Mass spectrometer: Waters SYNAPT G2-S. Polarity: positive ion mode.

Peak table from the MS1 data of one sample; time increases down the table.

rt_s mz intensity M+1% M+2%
333 429.312 6.9e2 - -
333 309.038 6.8e2 - -
333 801.233 6.4e2 - -
333 503.326 4.5e2 - -
333 572.224 4.0e2 - -
335 305.099 5.2e2 - -
335 347.112 5.2e2 - -
336 164.993 8.3e2 - -
336 305.153 5.4e2 - -
336 388.119 5.4e2 - -
336 373.179 4.9e2 - -
336 362.119 4.7e2 - -
336 343.127 4.7e2 - -
336 408.356 4.6e2 - -
336 507.210 4.1e2 - -
337 307.039 5.2e2 - -
337 251.028 4.9e2 - -
337 292.117 4.4e2 - -
337 333.188 4.2e2 - -
338 306.302 6.5e2 - -
338 355.056 5.9e2 - -
338 422.465 5.6e2 - -
338 144.925 5.4e2 - -
338 433.175 5.3e2 - -
338 536.159 4.6e2 - -
338 373.117 4.3e2 - -
338 233.058 4.2e2 - -
339 361.069 1.1e3 - -
339 371.108 7.4e2 - -
341 455.139 9.6e2 - -
341 394.243 8.0e2 - -
341 418.236 7.2e2 - -
341 172.093 7.0e2 - -
341 389.108 6.5e2 - -
341 801.237 6.4e2 - -
341 526.426 6.0e2 - -
341 291.065 6.0e2 - -
341 407.183 5.6e2 - -
341 207.060 5.6e2 - -
341 339.368 5.2e2 - -
